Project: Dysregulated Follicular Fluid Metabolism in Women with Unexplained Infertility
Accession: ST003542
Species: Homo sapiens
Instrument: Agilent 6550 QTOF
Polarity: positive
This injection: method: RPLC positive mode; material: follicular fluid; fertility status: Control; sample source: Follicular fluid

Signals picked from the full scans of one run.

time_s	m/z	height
326	259.1612	2.6e4
326	236.0859	2.5e4
326	214.1050	1.9e4
326	183.0766	1.7e4
326	388.2292	1.4e4
326	285.1992	8.2e3
326	177.1232	7.7e3
326	128.0446	5.6e3
326	183.0966	4.8e3
326	392.1906	3.4e3
326	263.0640	3.0e3
326	283.1477	2.9e3
329	102.0899	2.2e4
329	424.2999	1.7e4
329	230.1813	1.6e4
329	331.1319	1.2e4
329	230.0699	5.8e3
329	208.1665	5.6e3
329	203.0493	3.1e3
332	115.0524	2.8e4
332	165.0079	2.7e4
332	231.1674	2.2e4
332	258.2027	1.9e4
332	298.1944	1.8e4
332	153.0673	1.7e4
332	356.2578	1.0e4
332	533.2994	9.5e3
332	418.2571	8.9e3
332	129.0660	8.6e3
332	137.0566	7.9e3
332	168.1364	7.4e3
332	423.2134	6.3e3
332	116.0594	6.1e3
332	329.2294	5.6e3
332	169.1201	4.0e3
335	331.1683	2.5e4
335	152.0236	2.5e4
335	300.2127	2.4e4
335	195.0989	2.1e4
335	163.0288	2.0e4
335	167.0678	1.9e4
335	266.1920	1.7e4
335	342.2093	1.7e4
335	189.0432	1.6e4
335	165.0435	1.5e4
335	273.1062	1.0e4
335	154.0216	7.8e3
335	167.0046	7.8e3
335	154.0745	7.5e3
335	151.0289	6.9e3
335	152.0622	6.5e3
335	274.1965	6.4e3
335	104.0684	5.3e3
335	167.0410	4.6e3
335	143.0827	4.0e3
335	102.0451	3.5e3
335	144.0553	3.0e3
337	121.0630	3.1e4
337	267.1189	2.5e4
337	606.3618	2.2e4
337	300.1766	1.5e4
337	299.2140	1.4e4
337	535.2294	1.3e4
337	530.2747	1.2e4
337	103.0528	1.2e4
337	228.1924	8.1e3
337	599.2597	8.0e3
337	345.1489	6.7e3
337	149.0574	6.6e3
337	309.1869	6.5e3
337	137.1301	6.5e3
337	271.1788	6.0e3
337	338.1504	4.7e3
337	315.1729	4.1e3
337	431.1997	4.0e3
337	155.1406	3.8e3
337	186.1460	3.5e3
337	263.0871	3.4e3
337	231.0980	3.2e3
340	322.2443	3.4e4
340	425.1311	2.8e4
340	325.2171	2.7e4
340	341.2126	2.5e4
340	308.1815	1.6e4
340	251.1246	1.6e4
340	281.0981	1.5e4
340	291.1184	1.5e4
340	250.1701	1.3e4
340	465.2248	1.2e4
340	369.1653	1.2e4
340	499.3309	9.3e3
340	253.1408	6.8e3
340	120.0555	6.7e3
340	790.3701	5.0e3
340	403.1885	4.3e3
340	348.2311	4.3e3
340	256.1879	4.1e3
340	216.1924	3.9e3
340	369.2213	3.9e3
340	175.1451	3.8e3
340	211.1653	3.2e3
340	213.0652	3.2e3
340	471.1258	3.1e3
340	291.1538	3.1e3
343	361.1786	3.2e4
343	309.2224	1.8e4
343	342.2470	1.6e4
343	297.1893	1.1e4
343	290.2280	9.8e3
343	377.1755	7.0e3
343	507.2445	6.8e3
343	520.2349	5.6e3
343	339.1992	5.3e3
343	795.3251	4.8e3
343	370.2734	4.7e3
343	621.3434	4.2e3
343	255.1188	3.9e3
343	157.0644	3.8e3
343	145.0616	3.6e3
343	249.1093	2.7e3
346	218.1506	3.2e4
346	293.1871	1.9e4
346	247.0987	1.8e4
346	514.2904	1.6e4
346	356.2246	1.5e4
346	535.1826	1.3e4
346	171.1462	8.1e3
346	173.0929	6.2e3
346	158.0701	5.7e3
346	175.1088	5.4e3
346	464.1860	4.7e3
346	185.0929	2.4e3
349	373.2284	3.4e4
349	355.2281	2.4e4
349	205.0887	1.7e4
349	437.2161	1.3e4
349	283.1721	8.3e3
349	184.1668	6.1e3
349	444.2700	3.8e3
349	144.0781	3.4e3
352	122.0948	2.7e4
352	311.1830	2.2e4
352	361.2159	1.9e4
352	244.2235	1.4e4
352	462.2835	9.7e3
352	323.1715	8.9e3
352	339.2314	8.7e3
352	373.1796	8.1e3
352	237.1088	4.9e3
352	467.2372	4.8e3
352	308.2381	4.8e3
352	215.1724	4.6e3
352	546.3069	4.2e3
352	129.0527	4.1e3
352	207.1349	3.5e3
352	273.1427	2.6e3
355	359.1993	3.1e4
355	177.0853	2.6e4
355	375.1945	2.0e4
355	219.1708	2.0e4
355	386.2352	1.6e4
355	312.2107	1.5e4
355	391.1894	1.4e4
355	283.1474	1.2e4
355	345.1832	1.2e4
355	370.2401	1.1e4
355	334.2338	1.1e4
355	320.2178	1.1e4
355	251.1623	8.7e3
355	186.1823	8.3e3
355	180.0997	7.6e3
355	337.1937	7.5e3
355	221.1497	7.3e3
355	237.1451	7.1e3
355	353.2173	6.3e3
355	466.2196	5.8e3
355	207.0964	5.4e3
355	125.0947	4.9e3
355	346.2192	4.9e3
355	165.1245	4.9e3
355	330.1879	4.6e3
355	247.1394	4.6e3
355	147.0624	4.2e3
355	263.1590	4.2e3
355	198.1466	3.7e3
355	201.1592	2.8e3
358	605.3305	2.8e4
358	197.0935	2.8e4
358	407.2199	2.7e4
358	129.0891	2.5e4
358	300.2126	2.3e4
358	310.2161	2.2e4
358	574.3007	2.1e4
358	369.2430	1.8e4
358	650.3876	1.8e4
358	579.2551	1.8e4
358	483.2999	1.5e4
358	295.1859	1.4e4
358	109.0430	1.3e4
358	105.0321	1.2e4
358	317.1324	1.2e4
358	338.2276	1.0e4
358	142.1203	8.7e3
358	509.2523	7.2e3
358	323.1422	6.5e3
358	223.1655	6.2e3
358	202.2132	4.9e3
358	165.0668	4.4e3
358	191.0834	4.3e3
358	281.2047	4.1e3
358	187.1452	3.8e3
358	173.1292	3.3e3
358	205.1550	2.6e3
358	489.3073	2.6e3
360	386.2695	3.0e4
360	302.2280	1.5e4
360	504.2952	1.4e4
360	173.0722	1.0e4
360	442.2604	5.5e3
360	441.1432	5.0e3
360	255.1900	4.6e3
360	275.1966	4.5e3
360	414.2990	4.5e3
363	560.3068	3.1e4
363	400.2508	1.6e4
363	253.1763	1.2e4
363	559.3107	9.8e3
363	564.2599	7.3e3
363	359.2467	5.9e3
363	480.2726	5.5e3
363	261.1281	5.4e3
363	269.2047	5.3e3
363	282.1892	4.7e3
366	269.1120	2.7e4
366	579.2082	2.2e4
366	558.3168	1.9e4
366	573.1914	1.1e4
366	400.2838	9.7e3
366	383.2577	6.7e3
366	401.1548	5.0e3
370	529.3781	2.8e4
370	421.2353	2.4e4
370	265.1915	2.0e4
370	227.1014	1.4e4
370	405.2396	1.3e4
370	399.2535	1.1e4
370	506.3104	7.3e3
370	239.1549	3.7e3
373	539.2603	2.7e4
373	119.0475	2.2e4
373	384.2883	1.6e4
373	315.2000	1.4e4
373	108.0793	1.3e4
373	629.3928	1.2e4
373	412.2485	1.1e4
373	420.2312	1.0e4
373	209.1144	9.7e3
373	309.2002	8.2e3
373	413.1316	7.7e3
373	136.1103	7.0e3
373	197.1505	6.7e3
373	397.2378	6.6e3
373	296.0198	6.2e3
373	195.1342	6.1e3
373	419.2531	5.5e3
373	329.1324	5.3e3
373	243.0989	4.7e3
373	331.0385	4.6e3
373	225.1458	4.5e3
373	153.0660	4.0e3
373	225.1887	3.8e3
373	298.0165	3.8e3
373	247.1639	3.7e3
373	442.3000	3.4e3
373	169.0972	2.7e3
375	430.2941	3.1e4
375	283.1142	3.0e4
375	209.1502	2.8e4
375	491.2507	2.8e4
375	435.2501	2.5e4
375	618.3263	2.2e4
375	414.2658	1.9e4
375	448.2276	1.9e4
375	451.2452	1.7e4
375	384.2594	1.6e4
375	649.3564	1.6e4
375	555.3566	1.5e4
375	278.1818	1.5e4
375	413.2684	1.3e4
375	524.2983	1.2e4
375	449.2313	9.9e3
375	452.2564	9.6e3
375	429.1843	8.8e3
375	469.3204	7.8e3
375	293.1057	7.6e3
375	237.1813	7.5e3
375	385.1598	7.2e3
375	403.1710	6.5e3
375	265.1036	6.4e3
375	267.1905	6.3e3
375	299.1360	6.0e3
375	371.2705	5.6e3
375	302.1911	5.4e3
375	214.0384	5.3e3
375	529.2561	5.1e3
375	352.2083	5.1e3
375	181.1560	4.5e3
375	362.7546	4.5e3
375	341.2404	4.5e3
375	503.3144	4.4e3
375	307.1840	4.2e3
375	207.1707	4.1e3
375	620.3384	4.1e3
375	273.1806	3.9e3
375	412.2804	3.7e3
375	336.2142	3.7e3
375	163.1455	3.6e3
375	215.0465	3.5e3
375	191.1763	3.4e3
375	513.2329	3.3e3
375	251.1952	3.2e3
375	272.2053	2.9e3
375	189.1610	2.9e3
378	167.0800	2.4e4
378	345.1847	2.1e4
378	271.0748	1.8e4
378	490.2008	4.4e3
378	301.0707	4.4e3
381	602.3424	2.0e4
381	603.3358	1.3e4
381	493.2643	1.1e4
381	443.2821	9.5e3
381	449.2649	8.7e3
381	585.2637	8.0e3
381	620.2920	4.2e3
384	623.2338	2.6e4
384	294.1330	2.1e4
384	249.1134	1.8e4
384	617.2169	1.1e4
384	465.2612	1.1e4
384	327.1934	6.9e3
384	272.1520	5.4e3
384	619.2154	4.4e3
384	289.1761	3.7e3
388	520.3093	3.6e4
388	353.2070	1.8e4
388	328.2432	1.4e4
388	444.2950	1.3e4
388	138.0893	9.4e3
388	295.2007	8.2e3
388	542.3104	8.0e3
388	287.1978	5.9e3
388	256.8474	5.9e3
388	473.2152	4.2e3
388	547.2660	4.0e3
390	715.3632	3.6e4
390	578.3311	3.1e4
390	289.2124	2.9e4
390	474.3202	2.7e4
390	291.1911	2.7e4
390	458.2909	2.4e4
390	186.2186	2.4e4
390	384.7672	2.4e4
390	568.3241	2.2e4
390	428.2797	2.0e4
390	662.3523	1.6e4
390	479.2772	1.5e4
390	325.2254	1.4e4
390	358.2663	1.2e4
390	622.3071	1.1e4
390	441.2638	9.4e3
390	456.2729	9.3e3
390	699.3970	8.9e3
390	768.5269	7.8e3
390	330.2218	7.5e3
390	221.1142	6.5e3
390	473.2933	6.1e3
390	486.3175	5.2e3
390	350.2017	5.2e3
390	404.2155	5.0e3
390	219.1458	4.9e3
390	360.2695	4.8e3
390	357.2598	4.0e3
390	355.1707	4.0e3
390	161.0939	3.9e3
390	373.1738	3.8e3
390	363.2075	3.8e3
390	217.1561	3.6e3
390	464.2121	3.5e3
390	358.1893	3.4e3
390	594.3592	3.3e3
390	469.1772	3.0e3
393	326.2255	3.8e4
393	474.2571	3.2e4
393	471.3006	3.2e4
393	230.2443	2.5e4
393	409.1661	2.2e4
393	326.0806	1.8e4
393	447.2509	1.6e4
393	434.2693	1.5e4
